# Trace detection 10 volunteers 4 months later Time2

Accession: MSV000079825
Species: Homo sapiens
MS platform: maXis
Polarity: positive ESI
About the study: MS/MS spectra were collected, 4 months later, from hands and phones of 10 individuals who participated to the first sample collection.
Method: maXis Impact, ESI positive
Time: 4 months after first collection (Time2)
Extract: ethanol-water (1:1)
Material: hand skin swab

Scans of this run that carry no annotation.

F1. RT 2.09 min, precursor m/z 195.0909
195.0902|100.0
138.0655|27.3
150.0963|13.0
185.0123|13.0
177.1078|12.4
172.0639|11.6
153.9315|11.2
181.0464|11.2
162.0991|10.2
137.0693|10.0
113.9587|9.6
162.9770|9.6
186.0940|9.0
128.9902|8.2
173.0102|8.2
176.9856|8.0
179.1021|7.6
177.0465|7.2
166.0016|6.6
154.9654|5.2
190.0981|3.4

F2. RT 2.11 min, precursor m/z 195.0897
195.0882|100.0
138.0658|17.1
136.0706|15.9
94.9460|8.8
178.0116|8.6
133.0862|8.5
184.0335|8.5
85.0304|8.3
172.0455|8.3
102.9907|8.2
110.0683|8.0
135.0773|7.9
99.0403|7.7
154.9554|7.4
130.0887|6.8
131.0552|6.7
136.9294|6.5
95.0449|6.2
115.0063|1.8

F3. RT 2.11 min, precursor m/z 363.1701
303.1411|100.0
304.1406|52.2
171.0888|12.2
258.0960|11.8
305.1525|11.8
208.0594|11.3
253.1196|11.2
225.0872|10.8
284.1034|10.2
167.0674|9.5
207.0701|9.5
312.0161|9.5
346.0990|9.4
162.0736|9.0
289.1135|9.0
128.0132|8.9
236.0686|8.9
177.1100|8.5
181.0435|8.5
233.0723|8.5
183.0494|8.4
217.0712|8.4
299.0309|8.4
303.0669|8.4
205.1016|8.2
319.1114|8.2
321.0127|8.2
106.0344|8.0

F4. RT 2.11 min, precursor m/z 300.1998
283.1794|100.0
133.0864|22.7
110.0621|20.1
221.2313|19.2
125.9768|18.4
268.0669|18.4
300.2021|18.1
281.9973|17.5
157.0035|17.2
98.9849|16.9
143.0847|16.9
106.0692|16.3
283.2520|15.7
99.0522|15.5
123.0742|15.2
139.9878|15.2
178.1152|15.2
284.1711|15.2
156.0175|14.9
165.0490|14.9
265.1423|14.6
195.1298|14.3
259.0208|14.3
277.9580|14.3
199.0560|14.0
236.1145|14.0
265.1715|14.0
223.1001|13.7

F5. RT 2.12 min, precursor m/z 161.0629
161.0631|100.0
138.0426|16.5
99.0205|15.7
125.0604|14.9
137.0436|14.5
138.1291|14.1
143.0667|12.2
129.0444|11.4
132.0825|10.9
139.0512|10.9
148.0551|10.7
141.0258|10.5
100.9988|10.3
141.9633|10.3
126.0371|10.1
117.9792|8.7
115.9580|7.4
113.9671|5.6
145.1586|2.5

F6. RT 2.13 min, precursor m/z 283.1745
283.1734|100.0
133.0860|79.2
177.1138|29.1
262.0694|25.1
221.1187|23.1
197.0477|21.9
169.0876|19.9
89.0591|19.6
171.1062|19.3
129.1031|18.4
109.0289|17.9
229.1241|17.6
197.0673|17.0
170.0750|16.7
207.0014|16.7
259.0912|16.7
183.0736|16.4
196.1269|16.4
201.0743|16.4
261.0522|16.4
263.0852|16.4
265.1131|16.4
123.0432|15.8
178.7798|15.8
149.0933|15.6
220.9856|15.6
235.0486|15.3
135.0912|15.0

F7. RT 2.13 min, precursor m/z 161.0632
161.0643|100.0
139.0493|31.1
143.0687|22.7
141.0400|21.0
137.0352|20.2
84.9552|19.6
141.0211|19.0
124.0453|18.5
140.0537|18.2
144.0242|16.5
138.0460|16.2
144.0003|16.2
147.0474|16.0
102.9685|14.8
125.0403|14.6
125.0581|14.3
98.9789|13.7
132.1031|13.7
127.9727|13.2
116.9696|12.6
117.9770|12.3
146.0182|12.3
133.9739|12.0
145.0219|12.0
99.9694|11.5
143.9526|11.5
155.8063|7.3

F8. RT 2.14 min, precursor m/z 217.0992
144.0798|100.0
183.1015|62.1
145.0832|54.1
193.0647|20.1
111.0782|19.2
169.0332|19.2
181.1265|19.2
153.0955|17.3
79.0218|17.0
106.0487|16.8
195.0470|16.8
200.1338|16.5
133.9329|15.9
111.0414|15.4
153.9339|15.1
97.0617|14.6
85.9615|14.3
119.0712|14.3
199.0943|14.0
192.9984|13.7
123.0782|13.2
169.9453|12.9
156.0796|12.6
184.0126|12.6
199.0391|12.4
149.0131|12.1
165.0873|11.5
194.0847|11.3

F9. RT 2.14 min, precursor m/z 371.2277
371.2272|100.0
327.2047|58.4
133.0835|56.7
292.0854|46.6
183.0763|44.9
324.2084|41.6
89.0602|41.0
152.1071|40.5
350.0533|39.3
183.0932|38.2
90.0671|37.1
294.1331|36.5
325.1120|36.0
289.1236|34.8
330.6871|34.8
368.4525|34.8
180.0968|34.3
265.1607|34.3
263.0691|33.2
281.0656|32.6
310.1240|32.6
155.0049|32.0
305.1623|32.0
172.1133|30.9
171.0627|30.3
256.9972|30.3
326.2074|30.3
369.1404|30.3

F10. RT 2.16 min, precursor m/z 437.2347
437.2368|100.0
275.0557|9.6
263.0821|8.0
223.0889|7.8
265.0808|7.5
413.1599|7.4
239.1241|7.3
182.0814|7.2
279.1172|6.8
251.1176|6.6
120.0243|6.3
250.1175|6.2
120.0418|6.1
192.0750|6.1
339.0488|5.8
255.9774|5.7
251.1604|5.6
329.7939|5.6
251.0834|5.5
237.1052|5.4
377.1252|5.3
276.0799|5.2
153.0512|5.1
181.1587|5.1
213.1309|5.1
304.1461|5.1
351.0744|5.1
270.9814|5.0

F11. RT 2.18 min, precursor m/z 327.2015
280.1675|100.0
283.1778|70.6
133.0830|53.7
286.2780|48.5
89.0576|46.3
285.2765|36.4
267.0643|29.9
285.0805|29.0
95.0585|28.6
177.1186|28.1
295.0931|28.1
325.1660|26.8
188.0647|26.4
240.1253|26.4
221.1361|26.0
145.0891|25.5
303.2963|25.5
103.0735|24.7
186.0749|24.7
203.0320|24.7
209.0941|24.7
310.0786|24.7
156.0747|24.2
253.1536|24.2
309.1576|24.2
217.0307|23.4
224.0911|23.4
195.1138|22.9

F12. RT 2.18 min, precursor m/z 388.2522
371.2275|100.0
193.0372|35.5
372.2285|34.5
366.8194|33.5
129.0580|32.5
249.0768|32.5
234.2467|32.0
246.1268|31.5
283.0813|31.5
93.0339|30.5
133.0846|30.1
144.0816|29.6
190.1118|29.6
89.0600|29.1
222.1410|29.1
280.0690|28.6
335.2266|28.6
369.1941|28.6
87.0611|28.1
175.1160|28.1
177.1074|28.1
280.0157|28.1
330.1373|28.1
268.0735|27.6
368.0554|27.6
386.7318|27.6
214.0180|27.1
341.1887|27.1

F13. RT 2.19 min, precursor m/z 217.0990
217.1006|100.0
193.0206|79.4
144.0825|73.7
144.1007|44.7
166.0118|39.3
197.1484|38.4
208.0680|32.6
161.0652|32.2
186.0451|30.8
97.0598|30.3
199.0981|29.9
174.9948|29.5
84.0806|29.0
131.9751|28.6
183.1045|28.1
184.0120|28.1
81.9860|27.7
125.0916|27.7
175.0501|27.7
188.0320|27.2
157.0010|26.3
199.1234|26.3
133.1000|25.9
125.9880|25.4
185.0528|25.4
84.9589|25.0
155.1016|25.0
200.1242|25.0

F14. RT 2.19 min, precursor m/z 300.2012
283.1748|100.0
133.0843|20.8
161.0628|13.5
89.0592|11.6
284.1784|11.3
177.1128|10.2
268.0698|8.8
205.0818|8.2
277.0768|7.8
134.0869|6.7
195.1233|6.5
283.2286|6.5
282.9373|5.4
127.9660|5.3
183.0818|5.3
91.0767|5.0
245.0290|4.7
137.0599|4.5
238.9856|4.5
97.0971|4.4
143.1205|4.3
165.0133|4.1
141.0519|4.0
283.0110|4.0
156.9786|3.9
157.1432|3.9
169.0618|3.9
179.1154|3.9

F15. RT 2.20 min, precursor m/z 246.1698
246.1704|100.0
187.0948|25.3
132.0288|23.4
85.0262|12.8
217.0420|11.4
125.0938|10.5
200.1283|9.5
153.0759|9.2
86.1000|9.1
185.1178|8.4
107.0822|7.9
176.8029|7.7
162.9413|7.5
229.1122|7.4
201.1245|7.0
97.9914|6.9
104.0315|6.9
182.0599|6.7
136.0738|6.6
151.0389|6.6
219.0551|6.6
181.9821|6.1
209.1086|6.1
132.1077|6.0
223.0491|5.8
224.0375|5.8
139.0804|5.2
179.0514|5.2

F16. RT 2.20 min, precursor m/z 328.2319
328.2338|100.0
133.0856|78.3
283.1757|70.1
326.1686|63.7
280.1694|40.6
282.1846|34.9
89.0562|30.4
281.1671|27.3
177.1089|23.7
307.1295|21.7
284.1602|20.3
195.1166|19.7
187.0998|18.9
155.0645|18.0
285.2800|18.0
224.1210|17.5
326.0854|17.5
217.0517|16.6
259.0754|16.6
197.0143|16.3
182.0841|16.1
281.1425|16.1
285.1309|16.1
173.1018|15.8
198.0465|15.8
273.1480|15.5
162.0863|15.2
160.0908|14.6

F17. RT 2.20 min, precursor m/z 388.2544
371.2275|100.0
329.1329|36.3
89.0616|28.9
372.2435|27.1
133.0846|24.9
273.0822|24.9
236.0503|24.2
341.0817|23.8
130.0888|23.4
372.2136|22.7
137.0739|21.6
249.9790|21.6
225.1232|21.2
268.0605|21.2
183.0656|20.9
185.0150|20.9
133.0633|20.5
150.0646|20.1
335.1537|20.1
388.2562|20.1
271.1135|19.4
277.1126|19.4
239.1426|19.0
240.0544|19.0
368.1662|19.0
188.0920|18.7
230.0651|18.7
187.0753|18.3

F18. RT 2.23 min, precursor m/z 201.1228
140.1084|100.0
123.0797|91.8
158.1196|90.0
180.0535|75.4
201.1197|54.4
183.1038|50.9
95.0855|46.8
182.0655|46.8
99.0820|43.8
183.1385|43.3
112.1137|42.1
189.0565|42.1
152.0607|40.9
111.0814|39.8
129.0378|39.8
161.0645|38.6
137.1276|38.0
190.0955|37.4
192.0497|36.8
137.0927|34.5
142.9731|34.5
143.1302|34.5
159.1332|33.9
166.0889|33.9
96.9580|33.3
141.9540|33.3
156.0774|33.3
149.0206|32.7

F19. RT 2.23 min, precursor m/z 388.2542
371.2233|100.0
133.0832|98.7
177.1075|93.1
388.2524|82.4
341.1780|74.2
227.0554|69.2
86.0946|44.0
221.1327|42.8
324.1228|40.9
213.1021|40.3
238.1221|40.3
89.0577|39.6
262.9888|39.6
374.2248|39.6
149.0620|38.4
276.0873|38.4
271.1324|37.7
192.0984|36.5
201.0322|36.5
386.1625|36.5
273.0680|34.6
259.1557|33.3
307.1142|33.3
344.1732|31.4
248.8540|30.8
172.0118|30.2
386.2390|30.2
144.9742|29.6

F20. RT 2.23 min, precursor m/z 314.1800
297.1577|100.0
103.0369|72.7
149.0620|35.1
298.1615|28.3
252.1580|25.7
177.1075|25.1
152.1123|22.2
123.1096|21.2
284.1776|20.3
195.1254|19.9
251.1491|19.6
230.8841|19.3
314.1826|19.3
159.1129|19.0
207.1220|19.0
195.0834|18.7
263.0565|18.7
270.0946|18.7
102.0900|18.3
190.0845|18.3
217.0363|18.0
130.0435|17.7
245.1414|17.7
175.0943|17.4
257.0901|17.4
279.1546|17.4
296.1919|17.4
219.1054|17.0

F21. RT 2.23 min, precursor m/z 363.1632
363.1613|100.0
305.1590|20.5
167.0621|14.8
303.1321|14.3
181.0277|13.1
168.0712|12.2
203.0237|11.5
329.1295|11.5
314.7574|11.2
120.0746|10.6
347.1754|10.6
176.1316|10.4
352.7624|10.2
336.9965|10.1
334.7861|9.9
361.1539|9.4
302.0329|9.3
321.1629|9.3
86.1001|9.1
267.1426|8.9
267.2272|8.9
328.1951|8.9
284.1042|8.6
206.0950|8.4
360.0777|8.4
155.0770|8.3
271.1488|8.3
159.9752|8.1

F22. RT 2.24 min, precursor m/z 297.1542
103.0391|100.0
131.0704|97.6
297.1531|89.0
133.0870|87.7
195.1260|77.9
269.1600|61.3
177.1146|57.0
251.1474|51.5
280.1560|51.5
239.2721|47.2
120.0746|44.2
218.0844|44.2
81.0714|41.7
156.0750|40.5
274.0866|39.3
103.0779|38.0
234.0612|37.4
89.0568|36.8
166.1223|36.8
211.0068|36.2
239.0536|36.2
109.0997|35.6
155.0349|35.6
235.1281|35.0
175.1320|34.4
195.0279|34.4
201.1819|34.4
286.0865|34.4

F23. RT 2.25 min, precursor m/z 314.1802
297.1554|100.0
298.1671|41.4
199.1405|31.3
131.0708|28.1
149.0599|25.0
103.0369|24.1
87.0427|21.0
279.1392|20.4
103.0484|19.5
150.0136|19.0
136.0786|18.7
199.0282|18.7
229.1004|18.7
238.0730|18.4
261.0591|18.1
169.0517|17.8
209.1232|17.8
273.1220|17.5
252.1508|17.2
314.1823|17.2
140.1011|17.0
159.0703|17.0
182.1165|16.7
185.0802|16.7
212.2488|16.7
291.0019|16.7
193.0844|16.4
216.0465|16.4

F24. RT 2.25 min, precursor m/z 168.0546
168.0526|100.0
139.0515|87.3
143.9944|62.0
139.0727|41.0
125.9894|38.1
141.0535|29.9
137.0578|26.1
142.0608|25.0
146.0406|24.6
84.9577|22.8
111.0793|22.4
121.0646|22.4
124.0278|22.4
126.0418|22.4
151.9430|22.0
165.2027|22.0
166.0454|22.0
144.0316|21.3
150.0599|21.3
97.0737|20.9
165.0493|20.9
111.0395|20.5
125.0605|19.0
114.0311|18.7
151.0758|18.7
97.9876|17.9
102.9686|17.5
158.0704|16.4

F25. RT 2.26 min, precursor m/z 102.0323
88.0232|100.0
79.0178|62.2
97.0227|20.4
91.0293|17.1
84.9828|15.6
100.0346|13.4
88.9488|6.4
89.0521|6.4

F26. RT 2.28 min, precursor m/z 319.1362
319.1366|100.0
303.2062|12.0
284.1605|11.8
314.1254|11.3
170.0881|11.0
229.1302|11.0
146.0712|10.9
249.1553|10.2
260.1592|10.1
192.0513|9.9
103.0938|9.6
205.0447|9.6
277.9945|9.6
193.0925|9.3
266.0797|9.3
187.1133|9.1
215.0499|9.0
208.1197|8.8
171.0680|8.6
112.1093|8.5
145.0584|8.5
146.0376|8.5
195.0554|8.5
163.0074|8.3
183.1006|8.3
210.0849|8.3
228.0981|8.2
235.0484|8.2

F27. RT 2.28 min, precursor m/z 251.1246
251.1254|100.0
199.0504|16.9
196.0768|15.9
124.0808|15.7
180.0702|15.7
146.0616|15.5
189.0540|15.0
217.0068|15.0
196.0545|14.6
215.0907|14.6
223.0595|14.6
209.1143|13.6
207.1389|13.2
167.0648|12.2
113.0575|12.0
230.0953|12.0
217.0977|11.5
181.0462|11.3
204.0826|11.3
241.0885|11.3
175.0791|11.1
189.1361|11.1
207.0559|11.1
183.0898|10.2
216.0345|9.9
99.0384|9.7
193.1201|9.7
206.0548|9.7

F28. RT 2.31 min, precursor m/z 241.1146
197.1306|100.0
181.0808|92.6
219.0314|48.9
99.0482|48.3
203.0830|43.7
233.1270|41.5
84.0441|38.1
138.1314|37.5
195.0804|36.9
226.0138|36.9
149.0253|36.4
165.0925|35.8
218.0488|35.8
194.0532|35.2
164.1171|33.5
163.0302|31.8
131.0859|31.3
123.0874|30.7
181.0435|30.1
135.0426|29.6
187.0480|29.6
196.1269|29.6
206.0661|29.6
144.9764|29.0
195.0053|29.0
176.1181|28.4
230.0982|28.4
183.0413|27.9

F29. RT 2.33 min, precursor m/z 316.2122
316.2146|100.0
263.0885|58.4
185.0800|50.3
281.1041|44.3
102.0914|39.6
209.0854|38.0
255.1199|26.8
103.0898|25.1
256.0413|23.2
295.0523|22.1
182.0520|21.3
299.1022|21.3
264.0807|19.9
288.0825|17.8
166.1299|17.5
302.9466|17.5
227.0934|17.2
253.1895|17.2
128.0179|16.9
287.1240|16.4
229.0731|16.1
304.1012|15.8
252.0891|15.6
164.0331|15.3
234.0897|15.3
175.0371|15.0
245.1288|15.0
197.0816|14.8

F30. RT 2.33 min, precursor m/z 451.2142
451.2177|100.0
393.2055|13.1
363.0937|9.7
251.1069|9.1
449.2074|8.8
391.1966|8.7
434.1565|7.5
280.0592|6.6
86.0927|6.1
338.2031|5.8
369.1217|5.8
251.0092|5.8
291.1544|5.6
269.1076|5.4
337.1389|5.4
156.0922|5.3
185.0794|5.3
233.0665|5.3
248.1104|5.3
289.0833|5.2
329.0608|5.2
223.0289|5.1
221.1604|5.0
351.0187|4.9
396.1227|4.8
238.1189|4.7
430.0609|4.7
189.9884|4.7

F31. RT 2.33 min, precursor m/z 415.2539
415.2535|100.0
133.0846|84.8
293.1308|45.0
222.1441|43.8
135.1052|43.3
87.0538|40.9
181.0383|39.2
188.0403|38.6
221.1439|37.4
239.1673|37.4
355.1210|37.4
261.1233|36.8
368.6515|36.3
185.0860|35.1
315.1882|35.1
355.2148|35.1
379.0797|35.1
177.1112|34.5
216.1371|34.5
322.1193|33.9
367.1437|33.9
242.1156|32.7
340.0833|32.7
143.1182|32.2
187.0685|32.2
371.2373|32.2
184.0729|31.6
257.0741|31.6

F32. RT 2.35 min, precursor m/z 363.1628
363.1636|100.0
305.1559|10.5
338.2871|2.6
181.0516|2.5
327.1212|2.5
205.0504|2.4
303.1370|2.2
305.0979|2.2
333.1274|2.1
361.1623|2.1
360.4382|2.0
259.0273|2.0
259.0648|2.0
331.1072|2.0
355.6724|2.0
98.0584|2.0
307.1732|2.0
232.0708|1.9
261.1553|1.9
283.0511|1.9
152.1048|1.9
291.0932|1.9
347.0958|1.9
259.1138|1.8
207.0702|1.7
257.0612|1.7
85.9671|1.7
219.0197|1.7

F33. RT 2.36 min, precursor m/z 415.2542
415.2525|100.0
89.0609|72.6
133.0867|61.4
177.1101|40.5
371.2302|29.9
184.0756|29.0
221.1357|26.5
133.1087|24.9
327.2091|22.7
134.0882|21.5
185.0799|21.2
381.1748|21.2
333.1746|20.3
283.1717|19.9
175.8331|18.4
169.0644|18.1
195.1221|18.1
286.0895|18.1
401.2282|18.1
224.0912|17.8
257.1346|17.8
286.1130|17.8
301.1754|17.8
241.0082|17.4
335.1865|17.4
241.0997|17.1
287.1003|17.1
277.0530|16.8

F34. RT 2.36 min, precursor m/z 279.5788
268.0674|100.0
259.0672|76.5
277.0793|50.0
162.0686|36.7
235.0973|36.7
258.0577|35.5
221.0748|29.5
270.0567|29.5
87.0407|29.1
153.0512|28.6
232.0651|28.6
232.0132|27.8
262.0953|27.8
244.0704|26.9
264.0999|26.9
223.0558|26.1
263.1306|26.1
168.0541|25.6
225.0873|25.6
205.0515|25.2
185.0800|24.8
214.0554|24.8
255.0803|24.4
149.0910|23.9
186.0396|23.9
197.9289|23.9
148.0576|23.5
183.0747|23.5

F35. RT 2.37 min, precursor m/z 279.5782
268.0693|100.0
259.0615|95.2
185.0807|74.9
208.0249|33.9
178.0657|31.9
259.1810|29.1
219.0237|28.3
209.0106|27.9
232.0567|27.5
245.1255|27.1
263.1014|27.1
241.0397|26.3
219.1132|25.1
243.1384|25.1
138.9701|24.7
223.0942|24.7
260.0789|24.3
140.9856|23.9
256.0665|23.5
129.0511|23.1
89.0557|22.3
130.0501|22.3
261.1479|22.3
201.0150|21.9
223.0199|21.5
131.9956|21.1
158.9948|21.1
183.0688|21.1

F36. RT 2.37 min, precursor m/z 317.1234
209.0792|100.0
194.0550|86.3
227.0889|63.5
317.1187|56.9
91.0358|54.5
197.0848|50.2
185.0810|45.9
281.1030|44.7
251.0924|44.3
102.0919|42.7
228.0951|38.4
212.1607|37.3
180.0808|31.0
298.0302|30.6
277.0164|30.2
235.0515|29.8
205.0874|29.4
191.0651|27.8
115.0405|27.4
170.0609|27.4
308.1541|27.4
136.0459|26.7
139.0076|25.9
233.0389|25.9
222.0836|25.5
256.0729|25.5
201.0602|25.1
220.0694|25.1

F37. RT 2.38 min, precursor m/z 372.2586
133.0863|100.0
327.1991|52.8
177.1108|44.8
134.0891|39.2
89.0579|33.3
221.1390|30.8
351.1714|15.2
226.1275|14.8
328.1550|14.8
131.0708|14.6
158.1026|13.8
103.0755|13.5
243.0081|13.5
355.1620|13.5
159.0876|13.3
332.0965|13.3
168.0979|13.1
84.0459|12.5
173.0765|12.5
280.0456|12.3
324.1296|12.3
98.9532|12.1
244.9728|12.1
261.0973|12.1
307.0755|12.1
86.0945|11.9
328.2028|11.9
370.1927|11.9

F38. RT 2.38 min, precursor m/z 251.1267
251.1249|100.0
145.1032|8.1
224.0643|8.1
219.0580|8.0
181.0489|7.9
212.0818|7.6
205.1302|7.2
228.1912|7.2
189.0950|7.1
195.0366|7.0
220.0728|6.9
229.0609|6.9
203.0745|6.8
240.0667|6.8
187.0916|6.6
191.0706|6.6
215.0732|6.4
235.1018|6.4
204.0626|6.1
99.9853|5.9
142.0250|5.8
225.0574|5.8
243.0485|5.8
180.0461|5.7
209.1142|5.7
229.0368|5.7
233.1574|5.7
238.0788|5.6

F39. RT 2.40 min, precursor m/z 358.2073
341.1817|100.0
358.2056|35.3
103.0379|26.9
133.0850|26.9
228.1373|25.1
342.1880|23.4
339.1884|18.9
207.1161|18.7
258.0889|17.9
327.1934|17.7
196.0714|16.7
299.0484|16.2
185.1071|15.7
284.0232|15.7
291.0730|15.7
228.9587|15.4
251.1574|14.9
235.1279|14.7
229.0340|14.4
121.0819|14.2
112.0715|13.9
200.1306|13.9
224.1002|13.9
299.0759|13.9
322.2557|13.9
356.2095|13.9
177.1127|13.4
210.0537|13.4

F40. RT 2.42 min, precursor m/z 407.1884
407.1885|100.0
349.1828|17.2
321.1485|5.2
143.0682|5.1
249.1083|5.0
259.0402|4.7
223.0914|4.6
231.0806|4.6
184.0445|4.5
297.1447|4.4
182.1164|4.3
238.0943|4.3
295.1514|4.3
391.2026|4.2
312.1815|4.2
132.0986|4.1
405.1588|4.1
228.1343|4.0
240.1624|4.0
373.1628|4.0
212.0805|3.9
327.1466|3.9
267.1360|3.8
277.2055|3.8
319.1365|3.8
163.0380|3.8
171.1176|3.8
194.9443|3.8

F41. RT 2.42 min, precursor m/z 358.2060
341.1803|100.0
103.0385|64.1
312.1217|45.5
200.9729|42.1
137.0600|38.2
236.0413|37.6
284.0902|36.5
300.9960|36.5
163.1015|36.0
335.1028|36.0
133.0814|34.8
152.1073|34.3
298.1645|34.3
245.0633|33.2
313.0859|33.2
209.1029|32.6
340.2484|32.6
89.0520|32.0
342.1968|32.0
97.0618|31.5
164.0382|31.5
187.0699|31.5
131.0644|30.9
192.1120|30.3
289.0934|29.2
316.0367|29.2
289.1881|28.7
143.1015|28.1

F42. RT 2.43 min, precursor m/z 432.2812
415.2551|100.0
133.0856|87.3
430.1723|64.5
265.1749|46.2
373.1435|45.6
177.1088|43.6
103.0352|43.0
89.0576|42.4
269.1508|42.4
320.1720|42.4
265.0745|40.5
302.1353|40.5
321.0058|38.6
199.0701|37.3
89.0764|36.1
329.1547|36.1
392.1164|34.8
398.1957|34.8
167.0752|34.2
203.0718|34.2
287.0633|34.2
319.1294|34.2
416.2547|34.2
253.0858|33.5
158.9949|32.9
183.0765|32.9
282.1479|32.9
356.6716|32.9

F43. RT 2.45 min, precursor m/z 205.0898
205.0885|100.0
183.0780|28.9
161.0626|23.6
181.0490|15.5
159.0476|14.0
132.0369|13.4
187.0956|13.0
195.9126|12.6
184.0742|12.4
146.0858|12.2
189.0584|12.2
164.0943|12.0
169.0283|12.0
145.0197|11.8
117.0408|11.4
125.0939|11.4
181.0666|11.4
123.0869|11.2
129.0942|11.0
157.0435|10.7
189.0742|10.7
99.0760|10.5
122.0805|10.3
152.0582|9.9
151.0732|9.5
141.0877|8.7
177.0942|8.7
194.0756|8.3

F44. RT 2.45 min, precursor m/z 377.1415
377.1398|100.0
319.1313|40.5
280.1039|16.5
121.0623|16.1
321.1521|15.5
192.0652|15.0
181.1642|14.6
337.0804|14.0
329.2161|13.6
209.0655|13.1
160.0657|12.7
279.0110|12.7
375.1733|12.3
223.0735|12.1
318.1418|11.9
243.0735|11.4
305.1606|11.4
250.1113|11.2
302.1677|11.2
337.1060|11.2
123.0411|11.0
202.1257|11.0
328.1337|11.0
341.1117|11.0
215.0920|10.8
258.1697|10.6
272.2345|10.6
285.0706|10.6

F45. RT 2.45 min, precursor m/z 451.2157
451.2127|100.0
393.2053|22.7
409.1711|22.4
435.2141|20.2
251.1242|17.3
205.0904|13.9
386.1765|13.9
209.1518|13.3
285.1546|13.3
279.1068|12.9
393.9906|12.9
185.0963|12.5
394.2158|12.5
175.0792|12.0
435.1664|12.0
205.1161|11.8
349.1271|11.8
365.1516|11.8
219.0316|11.6
268.1584|11.6
275.0163|11.6
302.1504|11.6
331.0711|11.2
136.0785|11.0
209.1173|11.0
267.1665|11.0
370.6833|11.0
407.1667|11.0

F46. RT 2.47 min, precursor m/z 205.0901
205.0900|100.0
183.0774|22.5
161.0627|12.1
188.0650|7.6
159.0477|7.1
188.0295|6.5
185.0720|5.7
174.0643|5.1
130.0480|5.0
141.0881|5.0
147.0810|5.0
114.9660|4.9
188.1305|4.8
197.8647|4.6
131.0418|4.6
137.0927|4.5
95.0839|4.2
194.9834|4.2
177.0758|4.1
189.0417|3.9
159.0979|3.8
165.0621|3.8
119.0019|3.6
131.0828|3.5
169.0801|3.4
172.1136|3.4
126.0418|3.2
138.0475|3.2

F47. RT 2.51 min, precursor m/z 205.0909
205.0908|100.0
161.0618|12.0
183.0739|11.5
189.0459|9.4
177.0809|7.2
131.0665|7.0
133.1024|7.0
142.9587|7.0
110.9723|6.4
132.0574|6.3
123.9634|6.0
159.1178|6.0
95.0848|5.8
174.0563|5.8
188.0610|5.8
148.0600|5.7
151.0316|5.7
181.1320|5.7
165.8914|5.6
187.0987|5.6
152.0582|5.5
159.0300|5.5
141.0920|5.4
144.0482|5.4
182.0600|5.4
183.0387|5.3
166.0657|5.2
176.1235|5.2

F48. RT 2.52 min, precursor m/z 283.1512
283.1523|100.0
265.1362|29.3
251.0847|22.5
281.1351|18.3
266.1382|17.5
120.0483|15.2
223.0656|14.5
225.1202|14.5
154.0179|14.3
213.0786|14.3
260.0892|14.3
174.1061|14.1
190.1283|13.9
243.0920|13.5
183.1007|13.3
258.1441|13.3
116.9891|13.0
235.1401|13.0
265.2559|13.0
236.0773|12.6
261.0458|12.6
262.0760|12.4
251.1257|12.0
182.0600|11.8
207.0881|11.8
232.0860|11.8
261.0553|11.8
132.1031|11.6

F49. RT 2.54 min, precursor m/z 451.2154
451.2155|100.0
393.2077|7.1
391.1911|6.1
394.2119|4.9
281.1502|4.7
338.1592|4.7
249.1084|4.4
265.1037|4.4
279.1075|4.2
449.2184|4.2
134.0916|3.9
265.1430|3.9
291.1715|3.9
323.0273|3.9
431.1140|3.9
165.1182|3.8
180.0976|3.8
283.8756|3.8
209.0857|3.7
251.1180|3.7
267.1602|3.7
167.0701|3.7
221.1427|3.7
285.1042|3.7
433.1288|3.7
301.1377|3.6
332.1258|3.6
177.0863|3.4

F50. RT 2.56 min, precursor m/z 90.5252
79.0166|100.0
88.0228|60.2
78.9948|27.9

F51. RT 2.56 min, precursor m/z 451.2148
451.2151|100.0
394.2106|8.6
393.2109|7.3
449.1948|5.0
193.0898|5.0
364.2474|4.8
108.0855|4.2
231.0927|4.2
357.2168|4.1
386.9199|4.1
391.1554|4.0
449.2428|4.0
391.1890|4.0
389.1819|3.8
351.1157|3.7
95.0450|3.7
155.0719|3.7
212.1414|3.7
337.1790|3.7
195.0972|3.6
375.1838|3.6
420.0086|3.6
287.1678|3.5
267.1566|3.5
448.2142|3.4
212.0225|3.4
215.0646|3.4
129.0648|3.3
